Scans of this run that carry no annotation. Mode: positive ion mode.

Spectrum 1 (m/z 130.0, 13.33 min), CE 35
{83.8, 36} {101.9, 1} {112.0, 1} {129.9, 100}

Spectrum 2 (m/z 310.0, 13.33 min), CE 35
{114.0, 6} {176.9, 3} {201.9, 3} {203.9, 9} {208.1, 2} {210.0, 3} {244.1, 16} {244.9, 3} {246.0, 31} {247.0, 5} {267.8, 36} {281.9, 100} {292.0, 8} {309.9, 78}

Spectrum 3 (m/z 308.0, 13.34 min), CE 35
{174.9, 3} {180.0, 2} {201.9, 15} {208.0, 5} {209.0, 5} {243.9, 53} {245.0, 10} {265.8, 42} {273.0, 2} {279.9, 100} {281.0, 3} {290.0, 10} {290.9, 4} {308.0, 83}

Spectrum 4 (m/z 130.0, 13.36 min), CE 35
{83.8, 36} {101.9, 1} {111.9, 1} {129.8, 100}

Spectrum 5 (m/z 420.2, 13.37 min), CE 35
{240.1, 58} {257.9, 100} {401.9, 5}

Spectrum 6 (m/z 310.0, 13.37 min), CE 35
{114.0, 7} {201.9, 5} {203.9, 9} {208.0, 3} {209.0, 3} {244.0, 16} {245.1, 4} {246.0, 30} {247.0, 3} {267.8, 38} {268.9, 3} {281.9, 100} {292.1, 8} {309.9, 83}

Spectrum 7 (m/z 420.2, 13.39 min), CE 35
{240.1, 56} {257.9, 100} {402.0, 4}

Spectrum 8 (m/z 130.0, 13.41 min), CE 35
{83.8, 38} {101.9, 1} {111.9, 1} {129.8, 100}

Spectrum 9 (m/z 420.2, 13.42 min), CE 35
{240.0, 57} {258.0, 100} {401.9, 6}

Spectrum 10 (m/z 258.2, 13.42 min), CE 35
{240.0, 100} {241.1, 3} {258.1, 3}

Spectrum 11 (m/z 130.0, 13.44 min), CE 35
{83.8, 37} {101.9, 1} {111.9, 1} {129.9, 100}

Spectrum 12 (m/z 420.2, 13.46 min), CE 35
{240.1, 61} {258.0, 100} {402.1, 4}

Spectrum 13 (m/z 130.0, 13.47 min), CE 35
{83.8, 35} {102.0, 1} {111.9, 1} {129.8, 100}

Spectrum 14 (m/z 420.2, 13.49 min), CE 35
{240.0, 55} {258.0, 100} {401.8, 6}

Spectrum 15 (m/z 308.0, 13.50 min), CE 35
{174.9, 3} {179.0, 2} {201.8, 16} {208.0, 5} {209.0, 3} {243.9, 55} {244.9, 8} {263.0, 3} {265.8, 43} {273.1, 3} {279.9, 100} {290.1, 7} {291.0, 4} {307.9, 84}

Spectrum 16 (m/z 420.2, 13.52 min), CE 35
{240.1, 53} {257.9, 100} {402.0, 4}

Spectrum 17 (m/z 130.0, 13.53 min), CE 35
{83.8, 38} {102.0, 1} {111.9, 1} {129.9, 100}

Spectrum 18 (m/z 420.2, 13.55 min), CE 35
{240.0, 55} {258.0, 100} {402.1, 5}

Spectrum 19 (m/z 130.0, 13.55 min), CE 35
{83.8, 35} {101.9, 1} {111.9, 1} {129.9, 100}

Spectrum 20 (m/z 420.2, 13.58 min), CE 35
{240.0, 57} {258.0, 100} {401.8, 8} {408.3, 3}

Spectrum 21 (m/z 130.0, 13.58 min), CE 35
{83.8, 35} {102.0, 1} {111.9, 1} {129.9, 100}

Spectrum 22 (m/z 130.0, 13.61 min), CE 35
{83.8, 37} {102.0, 1} {111.9, 1} {129.9, 100}

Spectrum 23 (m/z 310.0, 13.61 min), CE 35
{114.0, 3} {201.8, 3} {203.9, 8} {208.1, 3} {209.0, 3} {243.9, 14} {245.2, 4} {246.0, 35} {247.1, 4} {267.9, 40} {281.9, 100} {292.0, 7} {293.1, 2} {309.9, 70}

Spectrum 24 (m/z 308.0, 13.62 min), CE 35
{174.8, 3} {180.0, 3} {202.0, 17} {208.0, 5} {209.0, 5} {243.9, 58} {245.0, 10} {265.9, 41} {279.9, 100} {281.0, 3} {290.0, 10} {291.0, 3} {302.4, 3} {308.0, 89}

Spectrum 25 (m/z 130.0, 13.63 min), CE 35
{83.8, 37} {101.9, 1} {112.0, 1} {129.9, 100}

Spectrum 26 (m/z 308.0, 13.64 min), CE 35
{175.0, 3} {202.0, 18} {208.0, 4} {209.0, 6} {244.0, 56} {245.1, 8} {262.9, 2} {265.8, 38} {272.8, 2} {279.9, 100} {280.8, 3} {290.0, 7} {291.0, 3} {307.9, 75}

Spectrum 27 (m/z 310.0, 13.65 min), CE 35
{113.9, 4} {201.9, 3} {203.9, 7} {208.0, 2} {209.1, 4} {243.9, 18} {245.1, 3} {245.9, 33} {247.0, 3} {267.8, 36} {281.9, 100} {292.0, 5} {293.0, 2} {309.9, 71}

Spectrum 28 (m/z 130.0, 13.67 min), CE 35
{83.9, 35} {101.9, 1} {109.9, 1} {112.0, 1} {129.9, 100}

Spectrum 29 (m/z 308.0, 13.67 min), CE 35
{174.9, 3} {179.0, 3} {179.8, 2} {201.9, 14} {207.9, 5} {208.9, 5} {243.9, 56} {244.9, 9} {265.9, 42} {279.9, 100} {289.5, 4} {290.1, 7} {291.0, 4} {308.0, 86}

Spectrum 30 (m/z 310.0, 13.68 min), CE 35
{114.0, 4} {176.8, 2} {202.0, 4} {203.9, 10} {208.9, 2} {244.0, 16} {244.9, 3} {246.0, 33} {246.9, 4} {267.8, 38} {281.9, 100} {292.0, 9} {292.8, 2} {310.0, 71}

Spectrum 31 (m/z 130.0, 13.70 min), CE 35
{83.8, 38} {102.0, 1} {112.0, 1} {129.8, 100}

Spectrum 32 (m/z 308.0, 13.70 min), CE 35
{174.9, 4} {178.9, 2} {201.9, 16} {207.9, 4} {209.1, 4} {243.9, 57} {245.0, 15} {262.9, 3} {265.9, 42} {279.9, 100} {280.9, 3} {290.0, 10} {290.9, 3} {307.9, 88}

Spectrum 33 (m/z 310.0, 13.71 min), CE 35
{113.9, 4} {176.9, 3} {202.0, 5} {203.9, 9} {209.1, 2} {244.0, 15} {245.9, 32} {247.0, 7} {267.9, 30} {268.9, 3} {281.9, 100} {292.1, 5} {293.0, 2} {310.0, 69}

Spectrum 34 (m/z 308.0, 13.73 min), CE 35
{174.9, 2} {179.1, 2} {201.8, 17} {208.0, 5} {208.9, 6} {243.9, 60} {244.9, 10} {262.9, 4} {265.9, 42} {266.9, 3} {279.9, 100} {290.1, 7} {291.0, 4} {307.9, 89}

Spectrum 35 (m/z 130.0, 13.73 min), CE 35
{83.8, 39} {101.9, 1} {111.9, 1} {129.9, 100}

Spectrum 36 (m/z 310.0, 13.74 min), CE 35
{114.0, 4} {201.9, 5} {203.9, 9} {209.1, 2} {211.0, 2} {244.0, 18} {245.9, 40} {247.0, 6} {267.9, 36} {268.9, 2} {282.0, 100} {292.2, 7} {309.9, 76}

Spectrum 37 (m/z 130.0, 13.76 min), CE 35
{83.8, 36} {102.0, 1} {112.0, 1} {129.9, 100}

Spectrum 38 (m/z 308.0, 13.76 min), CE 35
{174.9, 3} {179.9, 2} {201.9, 19} {207.9, 3} {208.9, 4} {243.9, 59} {245.0, 7} {265.9, 37} {267.0, 2} {280.0, 100} {280.9, 3} {290.0, 11} {291.0, 8} {307.9, 90}

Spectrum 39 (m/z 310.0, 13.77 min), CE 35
{113.9, 4} {202.0, 3} {203.8, 8} {208.4, 4} {244.0, 17} {245.9, 36} {247.0, 6} {267.8, 41} {281.9, 100} {292.1, 6} {309.9, 71}

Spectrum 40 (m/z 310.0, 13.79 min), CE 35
{113.8, 6} {176.9, 3} {201.9, 5} {203.8, 8} {208.0, 3} {209.0, 3} {211.1, 2} {243.9, 15} {245.9, 37} {247.0, 5} {267.9, 38} {282.0, 100} {292.1, 6} {309.9, 77}

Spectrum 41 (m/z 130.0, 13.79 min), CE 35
{83.8, 36} {102.0, 1} {111.9, 1} {129.8, 100}

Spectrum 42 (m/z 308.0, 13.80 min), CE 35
{175.1, 3} {178.8, 3} {201.9, 16} {208.0, 6} {209.0, 3} {243.9, 56} {245.0, 8} {265.8, 42} {267.0, 2} {272.7, 2} {279.9, 100} {290.0, 9} {290.9, 5} {307.9, 81}

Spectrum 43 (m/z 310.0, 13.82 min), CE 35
{113.9, 7} {201.9, 6} {203.8, 8} {208.1, 3} {209.0, 3} {244.0, 16} {244.9, 3} {246.0, 41} {247.0, 5} {265.1, 3} {267.9, 46} {282.0, 100} {292.2, 7} {310.0, 76}

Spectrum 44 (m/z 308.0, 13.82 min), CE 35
{174.9, 3} {178.9, 3} {179.9, 2} {201.8, 17} {208.0, 4} {209.0, 5} {243.9, 59} {245.0, 9} {265.9, 48} {279.9, 100} {280.9, 2} {290.1, 6} {291.0, 4} {307.9, 88}

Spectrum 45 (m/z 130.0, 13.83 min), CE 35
{83.8, 34} {101.9, 1} {111.9, 1} {129.9, 100}

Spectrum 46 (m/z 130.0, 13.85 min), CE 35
{83.8, 36} {101.9, 1} {112.0, 1} {129.8, 100}

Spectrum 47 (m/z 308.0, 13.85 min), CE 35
{174.8, 3} {178.8, 3} {179.9, 3} {201.9, 15} {207.9, 5} {209.0, 4} {243.9, 57} {244.9, 9} {265.8, 43} {272.8, 3} {279.9, 100} {290.1, 6} {290.9, 5} {307.9, 87}

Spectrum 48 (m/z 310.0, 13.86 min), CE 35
{113.9, 6} {201.9, 5} {203.8, 9} {207.9, 2} {243.9, 17} {245.9, 35} {247.0, 5} {267.8, 41} {282.0, 100} {292.0, 7} {309.9, 73}

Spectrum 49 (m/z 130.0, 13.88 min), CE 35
{83.8, 38} {101.9, 1} {111.9, 1} {129.9, 100}

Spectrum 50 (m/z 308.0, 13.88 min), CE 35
{178.6, 2} {201.9, 14} {208.0, 6} {209.0, 7} {243.9, 53} {244.9, 9} {265.9, 45} {279.9, 100} {280.8, 3} {290.1, 7} {291.0, 2} {307.9, 85}

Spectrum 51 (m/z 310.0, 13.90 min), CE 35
{113.9, 5} {201.9, 5} {203.9, 9} {209.0, 4} {244.0, 17} {245.4, 6} {246.0, 30} {247.0, 4} {267.8, 36} {269.0, 3} {281.9, 100} {292.1, 10} {293.0, 2} {309.9, 85}

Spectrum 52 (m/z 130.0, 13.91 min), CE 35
{83.8, 35} {101.8, 1} {111.9, 1} {129.8, 100}

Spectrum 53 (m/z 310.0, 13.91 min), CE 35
{113.9, 6} {201.9, 6} {204.0, 5} {207.8, 4} {209.0, 3} {243.9, 15} {245.2, 5} {245.9, 32} {246.9, 6} {267.9, 35} {281.9, 100} {292.1, 6} {293.0, 2} {310.0, 79}

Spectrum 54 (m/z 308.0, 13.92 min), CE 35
{175.1, 2} {178.9, 2} {201.9, 16} {208.0, 5} {209.0, 7} {243.9, 69} {245.0, 9} {265.9, 49} {266.7, 3} {280.0, 100} {281.0, 3} {290.0, 10} {291.1, 4} {307.9, 87}

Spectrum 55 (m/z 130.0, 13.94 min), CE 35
{83.8, 36} {101.9, 1} {112.0, 1} {129.9, 100}

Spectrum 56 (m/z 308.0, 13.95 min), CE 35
{174.9, 3} {201.9, 15} {208.0, 6} {209.0, 6} {237.9, 2} {243.9, 64} {245.0, 8} {265.9, 48} {272.0, 2} {280.0, 100} {281.0, 3} {290.1, 12} {290.9, 6} {307.9, 89}

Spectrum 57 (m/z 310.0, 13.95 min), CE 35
{113.9, 6} {201.8, 6} {203.9, 9} {208.0, 3} {209.0, 3} {244.0, 16} {245.1, 3} {246.0, 35} {247.0, 6} {265.1, 2} {267.9, 35} {282.0, 100} {291.9, 5} {309.9, 73}

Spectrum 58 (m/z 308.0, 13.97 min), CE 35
{175.0, 2} {201.9, 20} {207.9, 4} {209.0, 4} {243.9, 52} {244.9, 11} {265.9, 43} {272.4, 2} {279.9, 100} {281.0, 2} {290.1, 7} {290.9, 3} {307.9, 86}

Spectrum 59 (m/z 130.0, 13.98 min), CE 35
{83.9, 36} {101.8, 1} {111.9, 1} {129.9, 100}

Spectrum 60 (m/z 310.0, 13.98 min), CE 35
{114.0, 4} {177.0, 2} {201.9, 4} {203.9, 10} {209.1, 2} {243.9, 18} {245.9, 36} {247.1, 3} {265.0, 4} {267.9, 35} {281.9, 100} {292.2, 6} {309.9, 70}

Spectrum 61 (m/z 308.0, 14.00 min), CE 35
{174.9, 4} {179.0, 3} {201.9, 16} {208.1, 6} {209.0, 5} {223.0, 2} {243.9, 64} {245.0, 8} {265.8, 47} {279.9, 100} {281.0, 4} {290.1, 10} {291.0, 3} {307.9, 96}

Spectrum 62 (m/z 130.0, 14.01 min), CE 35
{83.8, 38} {102.0, 1} {112.0, 1} {112.9, 1} {129.8, 100}

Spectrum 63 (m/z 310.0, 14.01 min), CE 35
{114.0, 4} {174.9, 3} {201.9, 3} {203.8, 9} {207.8, 3} {209.0, 3} {244.0, 17} {245.3, 6} {246.0, 30} {246.9, 6} {267.9, 35} {281.9, 100} {291.9, 9} {309.9, 69}

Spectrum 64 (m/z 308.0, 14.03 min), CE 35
{174.9, 2} {201.9, 15} {207.9, 5} {209.0, 5} {243.9, 51} {245.0, 7} {263.0, 2} {265.9, 39} {272.0, 3} {279.9, 100} {280.9, 3} {290.1, 9} {291.1, 3} {307.9, 78}

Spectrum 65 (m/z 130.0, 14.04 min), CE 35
{83.9, 38} {101.9, 1} {111.9, 1} {129.9, 100}

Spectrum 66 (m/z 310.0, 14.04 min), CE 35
{114.0, 5} {201.8, 4} {204.0, 8} {207.9, 3} {243.9, 17} {245.2, 4} {246.0, 30} {247.0, 5} {267.9, 38} {269.0, 2} {281.9, 100} {292.0, 7} {292.9, 3} {309.9, 73}

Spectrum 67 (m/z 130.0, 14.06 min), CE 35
{83.9, 34} {102.0, 1} {109.9, 1} {112.0, 1} {129.9, 100}

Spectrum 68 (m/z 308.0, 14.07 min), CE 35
{174.9, 2} {201.9, 15} {208.0, 3} {209.0, 4} {243.9, 52} {245.0, 9} {265.3, 3} {265.9, 42} {279.9, 100} {281.1, 2} {289.4, 3} {290.1, 11} {291.1, 4} {308.0, 70}

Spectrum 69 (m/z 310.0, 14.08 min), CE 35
{113.8, 5} {202.0, 3} {203.9, 9} {207.9, 3} {209.0, 3} {211.0, 2} {244.0, 16} {245.9, 37} {247.0, 7} {267.8, 37} {281.9, 100} {292.1, 6} {310.0, 71}

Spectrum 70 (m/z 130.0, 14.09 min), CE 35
{83.9, 36} {101.8, 1} {111.9, 1} {129.9, 100}

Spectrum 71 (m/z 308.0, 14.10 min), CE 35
{174.9, 4} {201.9, 19} {207.9, 8} {209.0, 5} {244.0, 62} {245.0, 9} {265.8, 44} {266.9, 3} {272.3, 2} {279.9, 100} {280.8, 5} {290.0, 9} {291.0, 5} {307.9, 85}

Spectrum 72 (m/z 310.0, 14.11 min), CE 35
{113.8, 5} {176.9, 3} {202.0, 5} {203.8, 12} {208.1, 3} {244.0, 15} {245.9, 35} {246.9, 6} {267.9, 31} {269.0, 3} {281.9, 100} {292.1, 6} {309.9, 70}

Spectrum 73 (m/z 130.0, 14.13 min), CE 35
{83.8, 34} {101.9, 1} {112.0, 1} {129.8, 100}

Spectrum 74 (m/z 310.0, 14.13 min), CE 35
{113.9, 5} {202.0, 4} {204.0, 7} {207.9, 3} {211.0, 3} {239.8, 3} {243.9, 19} {245.1, 3} {246.0, 37} {247.0, 5} {267.9, 38} {281.9, 100} {292.1, 9} {310.0, 71}

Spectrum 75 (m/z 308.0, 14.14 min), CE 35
{174.9, 2} {201.8, 16} {208.0, 4} {209.0, 5} {243.9, 64} {245.0, 9} {263.2, 4} {265.8, 44} {279.9, 100} {280.8, 2} {290.1, 11} {291.0, 4} {307.9, 93}

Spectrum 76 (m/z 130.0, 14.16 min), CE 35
{83.8, 37} {102.1, 1} {112.0, 1} {129.8, 100}

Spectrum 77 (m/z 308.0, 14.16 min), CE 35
{175.0, 3} {178.9, 2} {201.9, 15} {208.1, 4} {209.1, 4} {243.9, 58} {245.0, 9} {265.8, 48} {279.9, 100} {280.9, 3} {290.1, 12} {291.0, 3} {308.0, 93}

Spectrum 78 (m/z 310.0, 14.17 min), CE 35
{114.0, 7} {176.8, 3} {201.9, 5} {203.9, 7} {208.1, 2} {209.0, 2} {243.9, 17} {245.9, 36} {247.0, 4} {267.9, 41} {268.8, 2} {281.9, 100} {292.0, 7} {309.9, 84}

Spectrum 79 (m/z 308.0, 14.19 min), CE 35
{174.9, 4} {202.0, 15} {208.0, 5} {209.0, 6} {222.9, 2} {243.9, 61} {245.0, 7} {265.9, 39} {267.0, 3} {272.2, 3} {279.9, 100} {280.8, 3} {289.9, 11} {308.1, 74}

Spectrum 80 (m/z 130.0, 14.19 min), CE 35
{83.8, 36} {101.9, 1} {112.0, 1} {129.8, 100}

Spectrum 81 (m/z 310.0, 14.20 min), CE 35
{113.9, 6} {177.0, 3} {201.8, 2} {203.8, 11} {208.0, 4} {239.8, 3} {243.9, 14} {245.1, 5} {246.0, 30} {247.1, 8} {267.9, 41} {282.0, 100} {292.0, 10} {309.9, 84}

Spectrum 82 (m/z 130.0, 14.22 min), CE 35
{83.9, 36} {101.9, 1} {111.9, 1} {129.8, 100}

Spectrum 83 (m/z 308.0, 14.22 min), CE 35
{174.8, 5} {202.0, 16} {208.1, 3} {208.9, 5} {243.9, 62} {244.9, 11} {262.3, 3} {265.8, 45} {272.0, 3} {279.3, 4} {279.9, 100} {290.1, 9} {291.1, 4} {307.9, 84}

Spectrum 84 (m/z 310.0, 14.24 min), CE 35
{114.0, 6} {201.9, 5} {203.8, 8} {207.9, 4} {209.1, 4} {240.0, 3} {244.0, 12} {245.9, 35} {247.1, 5} {265.2, 2} {267.9, 40} {282.0, 100} {292.1, 9} {309.9, 83}

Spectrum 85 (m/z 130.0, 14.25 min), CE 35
{83.8, 36} {101.9, 2} {111.9, 1} {129.8, 100}

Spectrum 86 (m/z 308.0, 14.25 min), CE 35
{174.8, 4} {179.0, 3} {201.9, 18} {207.9, 7} {209.0, 6} {243.9, 62} {245.1, 12} {262.9, 3} {266.0, 50} {272.2, 2} {279.9, 100} {290.0, 8} {291.0, 4} {307.9, 89}

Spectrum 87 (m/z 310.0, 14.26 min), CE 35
{113.8, 6} {202.0, 5} {203.8, 9} {208.0, 3} {208.8, 2} {243.9, 18} {245.9, 38} {247.0, 4} {264.8, 3} {267.9, 44} {269.0, 2} {281.9, 100} {292.0, 6} {310.0, 70}

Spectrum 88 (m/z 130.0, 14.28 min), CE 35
{83.8, 36} {112.0, 1} {129.9, 100}

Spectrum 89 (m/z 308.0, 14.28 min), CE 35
{179.9, 2} {202.0, 15} {208.0, 5} {209.0, 5} {243.9, 55} {245.0, 9} {263.0, 2} {265.9, 42} {279.9, 100} {290.0, 8} {291.1, 5} {307.9, 75}

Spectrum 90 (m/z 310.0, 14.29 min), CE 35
{114.0, 6} {202.0, 4} {203.8, 11} {207.9, 3} {209.0, 3} {210.0, 3} {244.0, 19} {245.9, 42} {246.9, 4} {267.8, 42} {282.0, 100} {291.5, 3} {292.2, 5} {309.9, 79}

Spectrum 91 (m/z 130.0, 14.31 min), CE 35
{83.8, 35} {102.0, 1} {111.9, 1} {129.9, 100}

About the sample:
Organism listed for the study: Solanum lycopersicum
Mass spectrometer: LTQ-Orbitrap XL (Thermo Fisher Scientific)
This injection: isolate: KTP001; dev stage: stage 3 fruit; tissue: fruit; organism: Solanum lycopersicum
Data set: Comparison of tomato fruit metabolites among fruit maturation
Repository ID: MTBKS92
